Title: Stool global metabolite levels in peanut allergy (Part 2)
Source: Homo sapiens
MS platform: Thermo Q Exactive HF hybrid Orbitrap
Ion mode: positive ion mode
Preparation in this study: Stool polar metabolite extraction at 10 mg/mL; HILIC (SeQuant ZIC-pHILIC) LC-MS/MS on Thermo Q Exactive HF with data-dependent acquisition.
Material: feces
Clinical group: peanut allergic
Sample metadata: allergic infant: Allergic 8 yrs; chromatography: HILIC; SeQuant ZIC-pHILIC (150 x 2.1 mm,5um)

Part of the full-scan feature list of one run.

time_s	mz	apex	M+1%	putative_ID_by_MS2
10	83.0611	2.2e6	-
15	100.0763	9.6e5	3
17	114.0918	1.9e6	-
107	80.0502	4.7e6	6
107	135.1018	1.1e6	3
131	128.9538	2.5e6	-
151	144.9823	1.5e6	2
151	89.1080	1.2e6	-
156	212.0952	4.9e6	5
170	299.2584	4.2e6	9	C18H35O3+
170	385.3470	2.2e6	12
172	316.2850	5.9e6	11	C18H38NO3+
174	549.3450	3.5e6	-
174	551.3612	1.7e6	21
174	295.2272	1.4e6	-
174	279.2323	1.1e6	-	C18H31O2+
175	259.1908	3.6e6	4
178	297.2430	1.7e6	10
180	404.2073	1.0e7	10	C22H30NO6+
180	387.1809	1.7e6	15	C22H27O6+
185	288.1597	6.2e6	8	C17H22NO3+
185	300.1598	3.5e6	9	C18H22NO3+
185	230.1755	2.0e6	6	C12H24NO3+
187	286.1441	1.1e6	18
191	225.1963	1.7e6	10
191	422.2442	9.8e5	22
191	304.1913	9.4e5	18
193	408.3114	3.1e6	18	C24H42NO4+
193	650.3964	2.6e6	22
193	694.4219	1.7e6	63
193	391.2843	1.5e6	19
193	216.1597	1.4e6	11
193	716.4354	1.4e6	67
193	246.1702	1.1e6	14
195	628.3833	3.4e6	54
195	229.1435	1.3e6	9
195	212.1283	1.0e6	-
196	213.1598	1.6e7	7	C11H21N2O2+
196	608.3853	2.9e6	26	C26H58NO14+
196	652.4123	1.6e6	30
198	171.1493	1.0e7	6
198	520.3332	9.7e6	14	undecaethylene glycol, C22H46O12 [M+NH4]+
198	564.3598	5.9e6	20	dodecaethylene glycol, C24H50O13 [M+NH4]+
198	606.3704	3.6e6	50
198	540.3302	2.7e6	50
198	672.4094	2.2e6	71
198	604.3555	1.9e6	33
198	278.1752	1.9e6	15
198	494.2941	1.7e6	25
198	648.3800	1.4e6	36
198	210.1126	1.2e6	-
198	692.4075	9.7e5	28
198	738.4490	9.5e5	78
200	597.3630	1.9e7	21
200	476.3068	1.1e7	13
200	584.3576	3.8e6	72
200	562.3434	3.2e6	47
200	560.3290	2.2e6	25
200	518.3167	2.2e6	60
200	650.8979	1.7e6	11
200	496.3057	1.4e6	27
200	399.2278	1.3e6	23
200	474.2895	1.1e6	39
202	516.3025	1.8e6	24
202	397.2123	1.2e6	24
202	496.3042	1.2e6	42
204	595.3487	1.5e8	34
204	432.2803	9.0e6	13
204	202.1438	3.5e6	7	C10H20NO3+
204	410.3264	1.6e6	17
204	472.2741	1.4e6	27
204	221.0742	1.1e6	-
206	593.3337	1.4e8	35
206	307.2014	7.8e7	15	C17H27N2O3+
206	140.1070	2.4e7	5	C8H14NO+
206	388.2539	6.4e6	13	C16H34O9 [M+NH4]+
206	628.8863	1.2e6	18
206	562.8472	1.0e6	20
208	591.3191	2.2e7	21
208	344.2279	4.6e6	10	C14H30O8 [M+NH4]+
208	245.1860	3.5e6	11
208	392.3160	1.7e6	24
208	234.1336	1.5e6	-
208	357.2792	1.2e6	22
210	220.1003	1.7e6	-	Met-C4:0, C9H17NO3S [M+H]+
210	490.2847	1.6e6	27
210	296.1495	1.5e6	-	C15H22NO5+
210	490.2827	1.2e6	37
212	184.0607	6.9e6	5
212	300.2017	6.5e6	7	C12H26O7 [M+NH4]+
214	231.1705	1.2e7	5
214	256.1756	9.2e6	2	C10H22O6 [M+NH4]+
214	188.1284	2.9e6	6	C9H18NO3+
214	239.1492	2.7e6	-
214	319.1654	2.4e6	10
214	321.1813	2.2e6	11	C17H25N2O4+
214	244.1546	1.7e6	-
214	305.1864	1.7e6	14
214	227.1280	1.6e6	-
214	609.3299	1.5e6	31
214	611.3461	1.0e6	33
216	323.1965	1.3e6	-
216	307.1660	1.0e6	16
218	325.1761	2.5e6	8
218	470.2662	1.4e6	27
221	158.1178	6.3e6	4	C8H16NO2+
225	212.1495	2.8e6	4
225	257.0810	2.6e6	5	C15H13O4+
225	185.1288	1.5e6	6
225	206.0849	1.3e6	-	C8H15NO3S [M+H]+
226	195.1230	6.3e6	4
226	229.1439	3.2e6	6
226	211.1332	3.0e6	5	Jasmonic acid, C12H18O3 [M+H]+
226	144.0480	2.2e6	4
228	114.0917	8.5e6	2
228	145.0975	1.3e6	-
234	255.0653	1.1e7	7
234	235.1080	5.2e6	5
234	144.1022	1.7e6	4
234	182.1291	1.2e6	7
235	212.0954	3.1e6	4
238	152.0708	7.3e6	3	C8H10NO2+
239	174.1127	8.1e6	-	C8H16NO3+
242	146.0602	3.9e6	5
244	156.1023	1.2e6	-
250	100.0762	1.7e7	3
250	151.0967	2.0e6	3
250	168.1232	1.8e6	3
250	226.1077	1.5e6	-
250	183.1132	1.1e6	-	C9H15N2O2+
258	217.1549	8.1e6	5
258	168.1134	4.6e6	5
262	96.0450	4.9e6	3
268	169.0975	1.1e6	7
272	131.0817	7.5e6	2
272	248.1143	1.5e6	6	C11H14N5O2+
275	89.0716	4.1e6	-
277	192.0691	5.2e6	-
277	200.0920	2.7e6	-	C9H14NO4+
278	146.9806	1.2e6	-
280	144.9823	3.8e6	-
280	225.1236	1.3e6	-
281	155.0818	1.3e6	-
285	212.0953	3.0e6	-
293	154.0976	1.3e7	4	N-Acetylhistamine, C7H11N3O [M+H]+
293	160.0970	6.3e6	3
293	172.0971	1.6e6	-
296	213.1236	1.3e6	-
298	229.1549	5.8e6	-
298	215.1393	2.4e6	-
299	127.0504	1.8e7	2
300	153.0660	5.5e6	-
300	69.0455	1.7e6	-
303	203.1392	6.0e6	-
303	258.1449	1.1e6	10
308	306.2428	2.4e6	-	C19H32NO2+
308	470.2668	9.6e5	30
311	142.0976	1.3e7	3
314	116.0709	1.3e7	2
314	199.1079	2.8e6	7
314	140.0820	1.9e6	-
316	233.1497	3.6e6	-
317	151.0616	4.0e6	4
317	230.1025	2.9e6	8
317	226.1286	1.8e6	-
317	224.1031	1.4e6	8
319	186.0762	7.7e6	4
319	226.1189	1.7e6	8	C10H16N3O3+
319	167.0818	1.0e6	-	C8H11N2O2+
322	263.1027	1.3e6	16	C13H15N2O4+
322	124.0145	1.1e6	-
328	241.1546	1.2e6	14	C12H21N2O3+
330	124.0396	2.2e8	7
332	124.0649	1.1e6	-
332	124.0145	1.1e6	8
334	240.0867	8.3e6	5
335	168.0657	4.7e6	5	C8H10NO3+
335	242.1138	1.1e6	14
338	146.0602	4.7e6	-
339	192.0657	3.4e7	6
339	158.0814	3.3e6	5
339	185.0924	2.3e6	-
339	124.0147	1.0e6	-
341	133.0973	1.2e7	2	C5H13N2O2+
341	186.1239	4.5e6	5
341	212.0954	2.5e6	-
342	113.0714	3.5e6	-
342	190.1441	1.4e6	-
343	276.1079	1.3e7	-
345	128.0821	2.9e6	-
345	154.0615	1.1e6	-
346	170.0814	4.9e6	4
346	169.0610	3.6e6	4	C7H9N2O3+
348	178.1076	3.2e6	-	C7H16NO4+
348	244.1180	1.6e6	8	C11H18NO5+
348	176.0921	1.3e6	-
349	113.0350	8.0e6	-
352	225.1237	1.0e6	-
353	155.0816	3.2e7	5	C7H11N2O2+
357	167.0567	1.3e6	-
362	189.1235	8.5e6	-
362	264.1442	8.0e6	4	C11H22NO6+
362	188.0920	5.3e6	5
362	203.1028	4.8e6	4	C8H15N2O4+
362	178.0535	4.5e6	4
362	236.1130	3.1e6	5
362	228.0868	3.1e6	5	C10H14NO5+
362	190.0501	1.5e6	-
363	154.0500	1.0e7	4
367	115.0758	1.8e6	-
368	160.0969	1.1e7	4
368	200.0919	8.2e6	4
368	100.0762	5.4e6	-
368	212.0954	4.2e6	-
368	211.1081	1.2e6	-
370	226.1074	2.6e7	7
371	187.0827	1.2e7	3
374	180.1020	7.8e6	5
374	160.1334	3.9e6	4
374	229.1184	2.6e6	-	C10H17N2O4+
375	220.1187	1.5e8	10
375	151.0617	1.7e6	-
376	144.0658	2.3e6	-
376	223.1078	1.3e6	-	C11H15N2O3+
376	156.0658	1.1e6	-
378	228.1231	1.3e6	9
381	174.0762	2.1e7	4
381	242.1008	4.3e6	-
381	222.1124	3.0e6	7	C12H16NO3+
382	144.0658	2.6e6	4
382	214.1077	1.3e6	-
382	239.1392	1.2e6	11	C12H19N2O3+
385	172.0971	2.4e6	-	C8H14NO3+
387	136.0619	2.3e7	3
387	230.0484	7.1e6	4
387	219.1344	5.6e6	-
387	212.1030	3.7e6	6
387	231.1129	3.4e6	-
392	148.0970	1.0e7	3	C6H14NO3+
392	213.0873	4.4e6	-	C9H13N2O4+
392	137.0460	4.3e6	2
392	185.0924	2.6e6	4
392	208.1184	2.0e6	4
392	188.1648	1.9e6	-
392	164.0921	1.6e6	-
392	218.0851	1.5e6	-
392	200.1032	1.3e6	-
392	131.0706	1.2e6	-
393	244.1183	2.3e6	6
395	132.0658	4.5e6	3
398	74.0608	3.6e6	-
398	188.1285	1.6e6	-
399	171.0766	1.5e7	4
399	240.0869	7.3e6	3
399	176.1283	6.5e6	-
399	215.1030	3.9e6	-
399	168.0658	1.3e6	-
399	154.0866	1.2e6	-
399	128.0710	1.1e6	-	C6H10NO2+
401	166.0726	4.3e7	4
401	190.1076	8.3e6	4	C8H16NO4+
401	212.0955	4.0e6	-
401	202.1076	2.2e6	7
401	110.0605	1.2e6	-
401	242.1129	9.7e5	-
403	180.1233	4.6e6	4
403	165.0583	3.6e6	-
403	197.0924	2.7e6	-	C9H13N2O3+
403	194.0849	2.6e6	6
403	100.0763	1.6e6	-
404	146.0813	1.2e7	3
404	286.1281	2.2e6	-	C13H20NO6+
404	257.1490	1.1e6	-
407	141.0351	2.3e6	-
409	146.1176	1.8e7	5
409	168.0148	1.1e6	-
410	141.0957	3.9e6	-
412	141.0961	4.7e6	-
412	269.1481	1.1e6	15
413	220.1194	1.9e6	-
413	286.1288	1.8e6	23	C13H20NO6+
413	262.1094	1.4e6	-
413	257.1502	1.2e6	-
413	171.0766	1.0e6	-
415	144.1019	5.2e7	6
415	269.1503	1.1e6	15
415	141.0838	1.0e6	-
417	141.0358	5.6e6	7
417	262.1116	1.3e6	-
418	142.0632	6.5e6	7
420	141.0659	1.2e9	7
420	166.1253	1.7e6	-
421	237.1602	2.2e6	13	C13H21N2O2+
421	217.1183	1.3e6	-	C9H17N2O4+
421	103.0547	1.3e6	-
421	140.6683	1.2e6	21
421	95.0607	1.1e6	-
421	141.4652	9.5e5	-
423	166.0863	3.7e8	9
423	120.0810	4.8e7	3
423	176.1136	1.0e7	-
423	115.0869	4.0e6	-
423	237.1590	1.7e6	-	C13H21N2O2+
423	95.0611	1.1e6	-
423	96.0687	1.0e6	-
424	164.0742	4.9e6	-
424	141.0348	3.3e6	-
424	166.0475	1.7e6	-
424	274.1292	1.2e6	-	C12H20NO6+
424	266.1568	1.2e6	-
424	215.1028	1.1e6	-
426	302.1233	2.1e6	21
426	159.0281	1.4e6	-
427	117.0550	1.3e6	-
427	99.0447	1.1e6	-
429	265.1546	1.6e7	6	C14H21N2O3+
429	302.1252	2.5e6	18
430	214.1188	5.2e6	5	C9H16N3O3+
430	250.1285	4.2e6	7	C10H20NO6+
430	134.0814	2.4e6	-
430	151.0425	2.2e6	-
430	182.1026	1.9e6	-
430	187.1080	1.5e6	-	C8H15N2O3+
430	286.1296	1.1e6	-
430	274.1271	1.1e6	15	C12H20NO6+
432	137.0459	6.8e7	3
432	174.0762	2.1e7	-
432	210.1127	4.0e6	-
432	158.0927	1.2e6	-
432	114.0666	9.5e5	-
433	169.0847	1.4e6	13
436	151.0426	2.4e6	-
436	250.1289	2.3e6	-	C10H20NO6+
437	183.0768	3.1e6	5
437	155.0455	1.9e6	4	C6H7N2O3+
440	167.0375	2.6e6	-
440	112.0510	2.0e6	-
441	211.1081	4.5e6	5
443	212.0954	5.3e6	-
443	235.1808	4.2e6	-
443	80.0502	4.2e6	-
443	176.0920	4.0e6	-
443	199.0717	1.8e6	-	C8H11N2O4+
443	217.1550	1.5e6	-	C10H21N2O3+
443	313.1394	1.4e6	-	C14H21N2O6+
443	173.0925	1.3e6	-
444	119.0165	2.6e6	-
444	182.0677	1.9e6	-
448	241.1548	3.0e7	4
449	137.0269	3.4e7	2
449	391.1846	9.9e5	19
451	140.0708	8.0e6	-
451	174.1128	2.8e6	6
451	268.1202	1.8e6	18
451	234.1338	1.5e6	12
453	268.1220	1.3e6	25
454	186.0771	6.6e6	4
455	200.1031	1.7e7	3
455	227.1391	9.9e6	5	C11H19N2O3+
455	210.1126	8.9e6	-
455	87.1004	1.7e6	-
455	206.1026	1.1e6	-
457	186.0873	1.4e8	6
457	132.0748	3.4e6	8
457	168.0658	2.5e6	-
457	228.1226	1.4e6	16
459	139.1192	1.1e7	-
459	198.0876	2.5e6	7
459	133.0994	1.5e6	-
459	425.2146	1.4e6	19
460	132.1021	6.7e8	7
460	294.1181	2.0e7	4	N-Acetylmuramic Acid, C11H19NO8 [M+H]+
460	162.1126	4.8e6	5
460	276.1079	2.5e6	14	C11H18NO7+
460	230.1131	1.6e6	11	C9H16N3O4+
460	316.1018	1.1e6	9
460	206.1032	1.1e6	-
462	144.1020	1.4e7	5
462	132.1299	3.4e6	-
462	230.1141	1.9e6	9	C9H16N3O4+
462	169.0974	1.7e6	-
462	425.2110	1.5e6	17
465	141.0357	3.1e6	9
465	160.0970	2.5e6	-
467	141.0354	3.5e6	8
467	215.1028	2.8e6	-	C9H15N2O4+
467	130.0502	2.6e6	-
467	141.0950	2.1e6	13
468	141.0659	7.5e8	7
468	123.0555	5.9e7	3
468	146.0813	5.9e6	5
468	339.1536	2.9e6	16
468	150.0777	2.2e6	-
468	223.1432	1.1e6	-
470	208.0605	6.7e7	4
470	162.0552	5.1e6	7
470	142.0632	4.1e6	5
470	141.0966	3.3e6	8
470	339.1560	3.0e6	15
470	95.0609	2.4e6	-
